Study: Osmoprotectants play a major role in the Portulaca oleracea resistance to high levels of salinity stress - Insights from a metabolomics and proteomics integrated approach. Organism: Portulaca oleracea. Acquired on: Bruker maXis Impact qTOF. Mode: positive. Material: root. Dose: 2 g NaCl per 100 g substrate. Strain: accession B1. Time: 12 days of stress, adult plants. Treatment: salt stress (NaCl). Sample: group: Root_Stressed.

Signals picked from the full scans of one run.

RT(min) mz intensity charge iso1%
2.56 139.0 1.9e4 - -
2.56 157.0 1.5e4 1 11
2.56 111.0 6.8e3 - -
2.56 439.0 5.0e3 - -
2.57 175.0 5.3e4 1 7
2.57 409.0 3.4e3 - -
2.63 154.1 1.7e4 - -
2.64 137.1 1.8e4 1 16
2.65 346.1 3.0e3 - -
2.75 169.0 3.4e3 - -
2.76 187.0 6.4e3 - -
2.78 222.1 8.2e3 - -
2.78 227.0 6.5e3 - -
2.81 130.0 1.6e4 - -
2.82 84.0 5.1e3 - -
3.15 180.1 4.6e3 - -
3.34 86.1 2.5e4 1 8
3.34 132.1 1.2e4 - -
3.47 180.1 1.3e4 - -
3.61 86.1 1.7e4 - -
3.62 132.1 7.9e3 - -
3.63 168.1 5.9e3 - -
3.65 137.1 9.0e3 - -
3.87 166.1 3.1e3 - -
3.90 164.1 3.1e3 - -
3.99 182.1 8.1e3 1 20
4.00 165.1 7.1e3 - -
4.00 136.1 6.9e3 - -
4.00 121.1 5.3e3 - -
4.34 152.1 2.7e4 - -
4.36 135.0 3.1e3 - -
4.75 224.1 3.3e4 1 17
4.83 664.1 3.8e3 1 38
4.93 344.1 3.1e3 - -
5.19 121.1 1.9e4 1 13
5.20 152.1 6.5e3 - -
5.29 268.1 4.5e3 - -
5.34 180.1 3.1e3 - -
5.36 194.1 8.4e3 - -
5.38 121.1 5.0e3 - -
5.47 344.1 4.4e3 - -
5.72 152.1 1.0e4 - -
5.90 348.1 5.7e3 - -
5.91 261.1 6.3e3 - -
5.93 166.1 2.0e4 1 13
5.93 120.1 4.5e4 - -
5.96 151.1 1.1e4 1 17
5.96 182.1 7.0e3 - -
6.07 136.1 1.3e4 - -
6.08 164.1 2.9e5 1 8
6.08 186.1 1.8e4 1 11
6.08 180.1 1.7e4 1 14
6.08 349.1 4.9e3 - -
6.09 202.0 2.9e3 - -
6.20 231.6 3.0e3 - -
6.27 316.1 1.2e4 1 23
6.35 195.1 3.1e3 - -
6.49 330.2 1.3e4 1 28
6.49 168.1 5.3e3 - -
6.54 339.1 7.0e3 1 23
6.54 137.1 5.3e3 - -
6.54 334.1 1.9e4 1 21
6.55 155.1 7.2e3 - -
6.72 300.1 4.5e4 1 20
6.76 298.1 2.3e4 1 22
6.76 315.1 7.1e3 1 24
6.77 329.1 4.6e3 - -
6.77 331.1 3.5e3 - -
6.81 239.1 4.9e3 - -
6.81 474.2 3.3e3 - -
6.81 345.1 2.9e3 - -
6.82 375.1 3.0e3 - -
6.94 205.1 2.6e4 1 14
6.94 409.2 3.7e3 - -
6.94 188.1 9.1e4 1 13
6.95 146.1 5.2e3 - -
7.03 286.1 1.1e5 1 18
7.06 272.1 1.1e4 1 24
7.07 286.1 6.9e3 1 28
7.07 318.1 4.4e3 - -
7.10 420.1 3.1e3 - -
7.12 300.1 3.1e3 - -
7.17 283.2 4.6e3 - -
7.22 314.1 4.1e3 - -
7.42 270.1 9.0e3 1 20
7.43 409.1 6.1e3 1 32
7.43 213.1 2.9e3 - -
7.53 160.0 1.2e4 - -
7.54 236.2 3.0e3 - -
7.55 160.0 1.5e4 1 10
7.55 350.1 2.0e5 1 18
7.55 106.1 2.0e4 1 9
7.55 699.2 1.7e4 1 43
7.55 174.1 1.4e4 1 14
7.55 192.0 1.3e4 1 18
7.55 333.1 7.3e3 1 26
7.55 372.1 5.6e3 - -
7.56 191.1 7.4e3 - -
7.56 388.1 4.4e3 - -
7.61 318.1 2.5e4 1 23
7.78 195.1 3.1e3 - -
7.80 149.0 5.5e3 - -
7.83 357.1 3.1e3 - -
7.91 225.1 3.0e3 - -
7.91 207.1 3.0e3 - -
8.14 121.1 6.4e3 - -
8.29 418.1 3.0e3 - -
8.29 382.1 5.4e3 - -
8.36 391.1 4.0e3 - -
8.37 195.1 3.4e3 - -
8.37 268.1 2.9e3 - -
8.37 223.1 3.3e3 - -
8.65 252.1 4.3e3 - -
8.66 206.1 7.1e3 - -
8.70 245.1 3.4e3 - -
8.79 267.1 4.2e3 - -
8.80 249.1 3.1e3 - -
8.85 506.2 3.1e3 - -
8.91 237.1 6.6e3 1 23
8.91 219.1 7.7e3 1 20
9.01 291.1 3.0e3 - -
9.07 312.1 1.1e4 1 17
9.18 339.1 3.5e3 - -
9.18 514.2 3.3e3 - -
9.21 342.1 4.9e3 - -
9.24 164.1 1.5e4 1 11
9.25 162.1 3.8e3 - -
9.25 180.1 1.1e4 1 17
9.25 178.0 5.8e3 - -
9.33 506.2 4.3e3 - -
10.31 314.1 3.7e3 - -
10.65 341.1 3.3e3 - -
10.65 339.1 1.0e4 1 29
10.65 325.1 7.4e3 1 29
11.18 418.2 5.7e3 1 26
11.60 226.2 1.7e4 1 16
11.82 102.1 3.5e3 - -
12.14 84.1 9.2e3 - -
12.59 193.2 3.3e3 - -
12.60 250.2 3.1e3 - -
12.60 142.0 3.0e3 - -
12.63 228.2 6.6e3 1 27
12.78 158.2 4.1e3 - -
12.95 256.3 3.0e3 - -
13.12 318.3 4.2e3 - -
13.14 87.0 1.1e4 - -
13.17 96.0 6.4e3 - -
13.25 193.0 1.5e4 - -
13.25 211.0 9.7e3 1 15
13.32 118.1 1.1e4 1 11
13.42 118.1 9.5e3 - -
13.46 98.5 4.7e3 - -
13.49 118.1 1.0e4 - -
13.54 118.1 9.5e3 - -
13.57 304.3 3.1e3 - -
13.62 211.0 6.8e3 - -
13.62 193.0 1.3e4 - -
13.72 118.1 1.0e4 - -
13.75 118.1 9.3e3 - -
13.78 288.3 3.3e3 - -
13.87 118.1 1.0e4 - -
13.99 118.1 1.0e4 - -
14.06 118.1 1.1e4 - -
14.06 451.2 3.9e3 - -
14.07 118.1 1.2e4 - -
14.13 118.1 1.0e4 - -
14.17 306.1 1.6e4 - -
14.20 284.3 1.4e4 - -
14.20 538.0 4.3e3 - -
14.20 456.1 2.9e3 - -
14.21 376.1 3.2e3 - -
14.21 479.1 5.3e3 1 28
14.21 719.2 4.1e3 1 45
14.22 305.1 1.6e5 1 18
14.22 323.1 3.7e4 1 21
14.22 394.1 9.2e3 1 31
14.22 345.1 4.7e3 - -
14.22 240.1 3.8e3 - -
14.22 285.3 3.6e3 - -
14.22 361.1 3.1e3 - -
14.22 396.1 4.0e3 - -
14.22 438.1 2.9e3 - -
14.23 461.1 4.2e3 - -
14.23 175.1 3.6e3 - -
14.23 118.1 1.2e4 - -
14.25 354.3 5.5e3 - -
14.25 359.2 3.4e3 - -
14.27 118.1 1.1e4 - -
14.29 118.1 1.1e4 - -
14.39 451.2 3.6e3 - -
14.42 116.0 3.5e3 - -
14.43 233.9 3.1e3 - -
14.45 109.5 5.7e3 - -
14.47 118.1 1.0e4 - -
14.47 256.9 3.0e3 - -
14.52 89.0 6.3e3 - -
14.53 99.5 1.7e4 - -
14.53 106.0 7.1e3 - -
14.53 327.1 3.0e3 - -
14.53 118.1 1.1e4 - -
